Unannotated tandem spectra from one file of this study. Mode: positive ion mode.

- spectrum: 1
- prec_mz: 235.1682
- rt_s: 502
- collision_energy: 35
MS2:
194.097/100.0
170.958/43.7
206.131/37.3
101.061/24.4
152.949/20.1
192.083/16.5
217.110/15.2
177.093/6.5

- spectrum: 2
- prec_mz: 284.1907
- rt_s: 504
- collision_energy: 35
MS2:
284.192/100.0
154.159/29.3

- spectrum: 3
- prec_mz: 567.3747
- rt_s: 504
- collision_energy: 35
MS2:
154.159/100.0
567.376/58.4
90.978/16.8
414.230/13.4
155.164/12.0

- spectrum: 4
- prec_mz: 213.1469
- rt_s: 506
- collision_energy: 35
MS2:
88.953/100.0
84.960/68.0
88.076/31.1
213.149/29.2
147.992/28.3
143.997/22.5
143.999/17.1
106.965/16.8
129.981/12.5
102.972/11.3
125.988/10.1

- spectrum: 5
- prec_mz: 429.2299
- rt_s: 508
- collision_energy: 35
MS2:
429.230/100.0
260.165/82.7
176.107/65.4
162.094/59.4
148.112/43.5
90.977/43.0
219.153/42.3
105.070/42.3
289.197/25.5
226.955/21.5

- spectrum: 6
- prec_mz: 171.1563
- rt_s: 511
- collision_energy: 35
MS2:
89.072/100.0
72.045/64.1
72.082/21.2
83.087/17.2
88.954/10.3
55.056/9.8
148.979/9.4

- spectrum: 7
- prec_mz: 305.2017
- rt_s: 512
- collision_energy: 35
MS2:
305.202/100.0
123.024/88.5
204.082/75.1
246.129/73.6
247.136/22.2
204.064/9.5

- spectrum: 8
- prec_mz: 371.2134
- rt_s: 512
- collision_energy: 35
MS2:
269.109/100.0
171.025/71.9
371.214/47.1
270.117/8.6

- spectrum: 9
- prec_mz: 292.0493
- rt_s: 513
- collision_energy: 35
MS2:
217.990/100.0
219.986/57.5
233.013/50.2
235.010/29.4
250.044/23.5
252.041/20.5
218.996/9.4

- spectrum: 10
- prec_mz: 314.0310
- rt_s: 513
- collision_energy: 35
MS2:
314.035/100.0

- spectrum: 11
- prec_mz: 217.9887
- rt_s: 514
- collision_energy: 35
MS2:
217.109/100.0

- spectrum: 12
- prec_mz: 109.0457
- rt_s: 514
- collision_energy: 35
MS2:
69.046/100.0

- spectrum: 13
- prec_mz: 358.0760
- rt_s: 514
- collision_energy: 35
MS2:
109.045/100.0
199.055/58.7
217.990/53.4
358.077/40.6
184.029/40.0
143.006/36.8
219.987/32.1
233.017/21.2
90.978/20.3

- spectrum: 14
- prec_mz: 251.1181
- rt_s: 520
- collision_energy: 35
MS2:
251.119/100.0
84.960/44.4
213.102/34.2
59.050/33.9
145.042/29.8
69.071/21.5
233.112/19.8
98.986/17.1
101.061/16.1
177.048/15.3
143.998/13.6
163.052/9.1

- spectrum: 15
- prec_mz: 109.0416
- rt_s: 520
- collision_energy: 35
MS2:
109.045/100.0
108.082/47.3
109.078/18.9

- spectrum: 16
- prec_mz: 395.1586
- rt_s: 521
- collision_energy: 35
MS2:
290.191/100.0
291.195/18.1
372.139/9.8
123.024/9.3
290.160/5.0
70.066/5.0
354.129/4.8
206.098/4.2
262.197/3.5
374.138/3.4
373.144/2.6
395.156/2.2
290.128/2.1

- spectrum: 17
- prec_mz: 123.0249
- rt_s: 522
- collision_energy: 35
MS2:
79.019/100.0
88.024/80.9
70.014/28.9
56.966/26.0
83.062/25.9
97.030/10.1
106.066/8.4

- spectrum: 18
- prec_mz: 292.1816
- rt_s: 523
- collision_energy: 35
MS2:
109.045/100.0
168.175/34.7
123.024/17.4
70.066/13.4
125.040/11.7
137.040/8.5
110.048/6.9
72.081/6.5
221.133/5.9
84.081/4.8
169.178/4.0
123.061/3.4
207.106/3.2

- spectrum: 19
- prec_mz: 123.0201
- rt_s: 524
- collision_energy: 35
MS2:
79.019/100.0
88.024/80.9
70.014/28.9
56.966/26.0
83.062/25.9
97.030/10.1
106.066/8.4

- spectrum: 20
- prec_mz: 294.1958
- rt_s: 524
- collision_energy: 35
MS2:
292.207/100.0
109.045/65.3
168.175/19.1
123.024/12.0
110.049/10.1
70.066/8.3
125.041/6.9
169.178/5.9
137.040/5.7
292.177/5.0
72.082/4.9
169.180/4.4
292.161/4.0
221.134/3.9
221.137/2.9
84.082/2.9
207.108/2.1
75.024/2.1
124.029/2.0

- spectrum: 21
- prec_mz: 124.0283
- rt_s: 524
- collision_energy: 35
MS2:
122.097/100.0
79.019/18.2
88.024/15.7

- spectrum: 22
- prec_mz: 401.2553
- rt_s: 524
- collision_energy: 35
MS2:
401.257/100.0

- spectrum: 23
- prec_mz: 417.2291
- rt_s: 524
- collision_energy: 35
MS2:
417.231/100.0

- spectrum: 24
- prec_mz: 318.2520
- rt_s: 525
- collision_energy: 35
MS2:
140.143/100.0
141.147/89.5
316.246/36.5
142.150/8.3
245.173/3.6

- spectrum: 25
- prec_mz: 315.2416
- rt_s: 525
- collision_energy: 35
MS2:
140.144/100.0
315.243/13.6
141.147/9.9
244.171/2.4

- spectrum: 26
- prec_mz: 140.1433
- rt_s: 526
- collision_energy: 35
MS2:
140.143/100.0
59.061/66.3
56.966/50.0
98.985/45.1
60.045/30.1
101.072/26.6
95.087/20.1
138.093/15.0
97.066/12.3
100.088/7.9

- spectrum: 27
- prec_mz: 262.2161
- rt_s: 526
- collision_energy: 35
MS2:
90.977/100.0
262.216/93.8
145.101/66.9
88.077/25.4

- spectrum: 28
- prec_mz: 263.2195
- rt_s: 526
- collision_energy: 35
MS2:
145.101/100.0
90.977/72.7
263.220/46.1
88.076/38.6
187.150/19.8
146.106/7.9

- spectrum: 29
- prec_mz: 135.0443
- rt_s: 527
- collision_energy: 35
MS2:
71.030/100.0
91.056/39.4
80.036/35.9
72.029/25.1

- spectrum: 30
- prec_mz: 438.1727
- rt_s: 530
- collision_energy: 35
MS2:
84.081/100.0
438.174/24.0

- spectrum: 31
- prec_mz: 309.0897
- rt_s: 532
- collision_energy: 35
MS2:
309.090/100.0
281.077/10.4

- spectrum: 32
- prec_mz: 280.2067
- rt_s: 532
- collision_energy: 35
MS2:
149.023/100.0
280.208/43.2
220.150/35.5
239.090/28.9
109.045/25.3
234.965/22.7
84.961/19.4
216.954/16.3
136.057/14.4
57.071/14.0
150.029/13.4
262.201/12.3

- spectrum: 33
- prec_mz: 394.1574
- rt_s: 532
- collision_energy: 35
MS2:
161.076/100.0
146.053/70.5
394.160/26.8
199.052/23.2
133.047/15.0
179.088/6.8

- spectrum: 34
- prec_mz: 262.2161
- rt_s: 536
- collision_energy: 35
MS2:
90.977/100.0
262.217/74.1

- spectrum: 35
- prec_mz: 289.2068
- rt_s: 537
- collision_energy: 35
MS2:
289.208/100.0
205.114/43.5
247.161/37.5
90.977/18.7
206.120/8.5
248.167/7.4
267.062/3.9
220.937/3.6

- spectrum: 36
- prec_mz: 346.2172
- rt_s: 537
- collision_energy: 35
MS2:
84.082/100.0
346.218/38.0
123.026/36.6
85.086/7.7
174.093/3.0
72.082/2.9

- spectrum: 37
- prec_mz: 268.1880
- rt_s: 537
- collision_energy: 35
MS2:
98.985/100.0
266.131/34.5
268.188/33.0
90.978/18.4
127.014/15.2
125.017/15.0
126.129/11.9
197.056/9.6
59.050/6.0

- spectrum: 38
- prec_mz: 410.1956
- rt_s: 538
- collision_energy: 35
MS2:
339.123/100.0
283.060/82.8
282.054/70.7
225.058/42.9
340.130/19.2

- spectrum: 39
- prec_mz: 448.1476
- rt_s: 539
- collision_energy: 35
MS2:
123.024/100.0
233.077/33.3
448.148/20.9
199.055/18.2
109.046/16.4
184.032/10.7
124.029/5.6

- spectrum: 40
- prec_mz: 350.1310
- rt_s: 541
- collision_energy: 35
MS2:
135.061/100.0
136.066/8.5
115.056/7.8

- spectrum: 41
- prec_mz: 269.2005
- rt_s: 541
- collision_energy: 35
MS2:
269.201/100.0
241.170/4.0
98.985/2.6
185.123/1.9
90.978/1.5
225.142/1.3
240.165/1.1
253.174/0.7
186.129/0.6

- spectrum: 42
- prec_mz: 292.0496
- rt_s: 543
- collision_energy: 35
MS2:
233.013/100.0
235.010/43.5
217.990/41.6
219.990/21.5
250.044/15.6
198.045/10.2

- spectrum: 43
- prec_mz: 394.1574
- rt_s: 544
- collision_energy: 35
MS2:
109.045/100.0
179.089/35.1
199.054/21.1

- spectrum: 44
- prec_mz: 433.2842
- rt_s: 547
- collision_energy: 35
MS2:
240.175/100.0
134.097/32.7
105.070/30.6
433.285/25.4
241.179/19.9
150.129/5.4

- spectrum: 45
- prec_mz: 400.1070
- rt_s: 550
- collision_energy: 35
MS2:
185.036/100.0
155.026/23.4
187.033/16.9
186.041/3.4

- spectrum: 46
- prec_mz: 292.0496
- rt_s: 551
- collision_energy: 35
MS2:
217.990/100.0
233.013/56.9
219.986/56.7
250.039/35.6
235.010/32.5
292.050/19.8
252.037/18.1
218.993/9.0
202.969/8.1
234.020/5.1
214.065/4.8
198.046/4.6
251.046/2.8
204.964/2.8

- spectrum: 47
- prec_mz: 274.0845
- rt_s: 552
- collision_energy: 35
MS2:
170.960/100.0

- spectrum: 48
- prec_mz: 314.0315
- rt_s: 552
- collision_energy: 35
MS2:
90.978/100.0

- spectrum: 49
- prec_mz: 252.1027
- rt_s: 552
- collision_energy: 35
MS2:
98.061/100.0
59.050/18.4
55.055/10.9
84.961/9.4
98.986/9.2
101.061/8.8
99.065/7.3

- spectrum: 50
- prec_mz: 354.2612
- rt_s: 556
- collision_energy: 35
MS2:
354.261/100.0

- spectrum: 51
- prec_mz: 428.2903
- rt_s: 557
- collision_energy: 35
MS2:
126.128/100.0
127.133/8.8

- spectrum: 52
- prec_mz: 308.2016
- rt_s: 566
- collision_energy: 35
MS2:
168.175/100.0
86.061/90.5
308.201/88.9
168.177/54.7
123.026/25.6

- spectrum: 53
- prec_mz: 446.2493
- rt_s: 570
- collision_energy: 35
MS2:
446.250/100.0
191.087/74.5
190.103/57.4
138.048/35.1
114.129/21.0
209.100/18.0

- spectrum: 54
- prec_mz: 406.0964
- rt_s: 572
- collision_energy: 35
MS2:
193.065/100.0
178.044/30.8
406.096/30.4
152.003/30.2
195.023/16.9
195.064/8.9

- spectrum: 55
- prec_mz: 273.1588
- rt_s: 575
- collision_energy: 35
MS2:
174.091/100.0
175.095/13.0
174.071/4.4

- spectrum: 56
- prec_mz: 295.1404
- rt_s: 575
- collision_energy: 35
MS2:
232.932/100.0
250.943/59.3
84.961/55.1
90.978/21.2
149.025/20.4

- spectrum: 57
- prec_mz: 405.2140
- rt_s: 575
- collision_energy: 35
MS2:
405.216/100.0

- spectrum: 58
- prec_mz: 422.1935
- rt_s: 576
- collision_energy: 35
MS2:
84.082/100.0
422.196/20.9
57.071/10.4
85.066/3.0
85.085/3.0

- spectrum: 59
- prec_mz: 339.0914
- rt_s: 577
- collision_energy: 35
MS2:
127.012/100.0
125.015/77.1
195.062/53.0
193.065/42.9
180.039/16.9
126.019/12.8
194.070/12.2
320.078/12.1
178.042/11.7
339.091/10.0
196.069/6.0
337.100/6.0
128.017/5.5
194.056/3.6
192.059/2.7
179.048/2.6

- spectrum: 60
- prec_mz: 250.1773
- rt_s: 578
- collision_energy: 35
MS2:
250.178/100.0
84.960/70.0
59.050/68.1
101.061/25.7
143.997/23.5
146.062/15.5
102.972/14.7
125.988/14.2
98.986/10.9
194.084/8.7
176.073/7.4
210.131/6.3
117.092/6.3
57.071/3.9
162.009/3.6
167.014/3.2

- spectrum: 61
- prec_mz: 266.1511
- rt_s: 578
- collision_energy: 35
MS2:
98.985/100.0
125.017/26.0
90.978/20.0
126.128/13.4
59.050/13.1
195.060/12.2
127.014/8.2
138.996/8.1
87.045/7.7
70.066/6.2
57.071/5.9
158.966/4.1

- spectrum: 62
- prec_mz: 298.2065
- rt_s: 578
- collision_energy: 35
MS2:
298.207/100.0
168.175/26.2
232.928/26.1
250.942/14.5
70.066/14.1
84.961/7.0

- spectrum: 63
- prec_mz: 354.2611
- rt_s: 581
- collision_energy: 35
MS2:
354.261/100.0
